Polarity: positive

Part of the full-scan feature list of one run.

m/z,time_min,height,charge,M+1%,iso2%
215.127,16.47,1.6e1,-,-,-
157.082,16.47,1.2e1,-,-,-
147.933,16.47,8.1e0,-,-,-
143.964,16.47,3.7e1,-,-,-
631.620,16.47,2.0e1,-,-,-
749.557,16.47,1.3e1,-,-,-
182.195,16.49,2.4e1,-,-,-
666.706,16.49,1.1e1,-,-,-
582.600,16.50,3.1e1,-,-,-
676.681,16.50,1.6e1,-,-,-
608.614,16.51,3.1e1,-,-,-
592.576,16.51,3.0e1,-,-,-
564.540,16.51,2.7e1,-,-,-
566.577,16.51,2.6e1,-,-,-
512.517,16.51,1.7e1,-,-,-
561.504,16.51,1.5e1,-,-,-
273.167,16.52,3.6e1,-,-,-
594.593,16.52,3.3e1,-,-,-
580.592,16.52,2.6e1,-,-,-
662.650,16.52,1.7e1,-,-,-
549.520,16.52,1.3e1,-,-,-
728.716,16.52,7.1e0,-,-,-
494.812,16.52,1.5e1,-,-,-
672.631,16.52,1.2e1,-,-,-
310.309,16.52,1.2e1,-,-,-
399.316,16.52,1.2e1,-,-,-
496.492,16.53,1.7e1,-,-,-
676.670,16.53,1.5e1,-,-,-
173.076,16.53,8.1e0,-,-,-
578.560,16.54,3.0e1,-,-,-
650.666,16.54,2.3e1,-,-,-
610.630,16.54,2.0e1,-,-,-
567.583,16.54,1.7e1,-,-,-
606.588,16.55,3.0e1,-,-,-
579.560,16.55,2.3e1,-,-,-
644.605,16.55,1.4e1,-,-,-
678.712,16.55,1.3e1,-,-,-
646.623,16.56,2.7e1,-,-,-
140.996,16.56,2.1e1,-,-,-
562.537,16.56,2.0e1,-,-,-
522.523,16.56,1.6e1,-,-,-
453.788,16.56,1.6e1,-,-,-
591.557,16.56,1.4e1,-,-,-
565.543,16.56,1.2e1,-,-,-
617.585,16.56,7.8e0,-,-,-
149.934,16.56,6.5e0,-,-,-
586.545,16.57,1.5e1,-,-,-
674.662,16.57,1.4e1,-,-,-
704.708,16.57,1.2e1,-,-,-
568.566,16.58,2.8e1,-,-,-
648.639,16.58,2.4e1,-,-,-
506.477,16.58,1.3e1,-,-,-
552.552,16.58,3.0e1,-,-,-
520.485,16.58,1.5e1,-,-,-
124.088,16.58,1.1e1,-,-,-
494.478,16.58,9.1e0,-,-,-
146.984,16.59,4.5e1,-,-,-
406.332,16.59,2.1e1,-,-,-
553.557,16.59,1.9e1,-,-,-
560.502,16.59,1.8e1,-,-,-
687.668,16.59,6.1e0,-,-,-
594.594,16.60,3.3e1,-,-,-
578.555,16.60,3.3e1,-,-,-
624.635,16.60,2.2e1,-,-,-
136.031,16.60,6.3e0,-,-,-
618.601,16.61,2.8e1,1,44,-
534.500,16.61,1.6e1,-,-,-
129.986,16.61,1.2e1,-,-,-
157.089,16.61,9.1e0,-,-,-
601.555,16.61,6.1e0,-,-,-
141.960,16.62,2.6e1,-,-,-
182.191,16.63,2.8e1,-,-,-
243.887,16.63,1.8e1,-,-,-
549.514,16.63,1.8e1,-,-,-
630.609,16.63,1.4e1,-,-,-
494.818,16.63,1.0e1,-,-,-
265.969,16.63,9.1e0,-,-,-
675.683,16.63,9.1e0,-,-,-
111.521,16.63,8.1e0,-,-,-
593.576,16.64,1.9e1,-,-,-
110.020,16.64,9.1e0,-,-,-
647.616,16.64,8.1e0,-,-,-
146.981,16.65,3.9e1,-,-,-
554.555,16.65,1.9e1,1,48,-
805.555,16.66,2.7e1,-,-,-
634.622,16.66,2.6e1,-,-,-
562.541,16.66,2.0e1,-,-,-
261.140,16.66,1.8e1,-,-,-
650.647,16.66,1.7e1,-,-,-
674.677,16.66,1.1e1,-,-,-
273.169,16.67,3.6e1,-,-,-
686.650,16.67,8.1e0,-,-,-
783.585,16.68,4.4e1,-,-,-
184.987,16.68,2.0e1,-,-,-
663.466,16.68,1.0e1,-,-,-
678.702,16.69,1.7e1,-,-,-
170.102,16.69,1.1e1,-,-,-
538.547,16.69,2.8e1,-,-,-
217.103,16.69,2.2e1,-,-,-
689.700,16.69,8.1e0,-,-,-
636.638,16.70,2.2e1,-,-,-
635.622,16.71,1.7e1,-,-,-
660.636,16.71,1.6e1,-,-,-
645.603,16.71,1.5e1,-,-,-
592.577,16.72,2.8e1,-,-,-
540.547,16.72,1.7e1,-,-,-
704.679,16.72,9.1e0,-,-,-
566.566,16.73,2.6e1,-,-,-
554.569,16.73,2.1e1,-,-,-
610.632,16.73,2.1e1,-,-,-
565.551,16.73,1.1e1,-,-,-
634.630,16.74,2.2e1,-,-,-
539.534,16.74,1.4e1,-,-,-
124.091,16.74,1.3e1,-,-,-
696.620,16.74,1.1e1,1,45,-
677.685,16.74,1.1e1,-,-,-
182.189,16.74,2.8e1,-,-,-
606.604,16.74,2.6e1,-,-,-
523.501,16.74,1.1e1,-,-,-
556.576,16.75,1.6e1,-,-,-
537.524,16.75,1.5e1,-,-,-
591.576,16.75,1.3e1,-,-,-
688.674,16.75,1.2e1,-,-,-
541.551,16.75,8.8e0,-,-,-
648.643,16.76,2.0e1,-,-,-
560.524,16.76,1.5e1,-,-,-
496.484,16.76,1.4e1,-,-,-
561.516,16.76,1.3e1,-,-,-
581.595,16.76,9.7e0,-,-,-
414.278,16.77,4.0e1,-,-,-
610.623,16.77,2.6e1,-,-,-
538.537,16.77,2.4e1,-,-,-
217.111,16.77,2.1e1,-,-,-
686.633,16.77,1.3e1,-,-,-
647.646,16.77,1.1e1,-,-,-
608.614,16.78,3.3e1,-,-,-
622.636,16.78,2.3e1,-,-,-
568.579,16.78,2.1e1,-,-,-
660.651,16.78,1.7e1,-,-,-
558.489,16.78,1.0e1,-,-,-
553.182,16.78,9.1e0,-,-,-
643.605,16.78,9.1e0,-,-,-
551.188,16.79,3.0e1,-,-,-
215.130,16.79,2.1e1,-,-,-
564.195,16.79,1.5e1,-,-,-
102.088,16.79,1.4e1,-,-,-
600.553,16.79,1.0e1,-,-,-
519.137,16.79,2.8e1,-,-,-
633.605,16.79,1.4e1,-,-,-
494.463,16.79,1.0e1,-,-,-
243.893,16.79,9.1e0,-,-,-
559.536,16.79,9.1e0,-,-,-
803.519,16.79,8.1e0,-,-,-
550.180,16.80,5.0e1,-,-,-
540.165,16.80,2.8e1,-,-,-
583.592,16.80,2.0e1,-,-,-
593.449,16.80,1.7e1,-,-,-
580.198,16.80,1.5e1,-,-,-
184.982,16.81,1.6e1,-,-,-
616.606,16.81,1.4e1,-,-,-
538.525,16.82,2.5e1,-,-,-
646.630,16.82,2.2e1,-,-,-
557.101,16.82,1.1e1,-,-,-
545.104,16.82,7.1e0,-,-,-
124.084,16.82,7.1e0,-,-,-
664.678,16.83,1.5e1,-,-,-
510.519,16.83,1.3e1,-,-,-
444.342,16.83,7.1e0,-,-,-
596.608,16.84,2.8e1,1,36,-
590.578,16.84,2.5e1,-,-,-
593.578,16.84,1.5e1,-,-,-
355.282,16.84,8.1e0,-,-,-
273.170,16.85,3.7e1,-,-,-
634.620,16.85,3.0e1,-,-,-
632.616,16.85,2.9e1,-,-,-
484.489,16.85,9.5e0,-,-,-
102.072,16.85,8.1e0,-,-,-
606.593,16.85,3.6e1,-,-,-
592.592,16.85,2.8e1,-,-,-
182.193,16.86,2.9e1,-,-,-
605.569,16.86,1.2e1,-,-,-
677.676,16.86,8.1e0,-,-,-
636.652,16.87,2.6e1,-,-,-
582.593,16.87,2.4e1,-,-,-
622.630,16.88,2.6e1,-,-,-
527.424,16.88,8.1e0,-,-,-
564.552,16.89,3.6e1,-,-,-
591.580,16.89,1.4e1,-,-,-
136.023,16.89,1.3e1,-,-,-
613.527,16.89,8.1e0,-,-,-
576.560,16.90,2.5e1,-,-,-
646.630,16.90,1.9e1,-,-,-
105.956,16.90,1.3e1,-,-,-
482.461,16.90,1.1e1,-,-,-
550.542,16.90,3.2e1,-,-,-
393.296,16.90,3.1e1,-,-,-
414.271,16.90,2.5e1,-,-,-
522.494,16.90,1.9e1,-,-,-
102.092,16.90,1.5e1,-,-,-
594.588,16.91,3.7e1,-,-,-
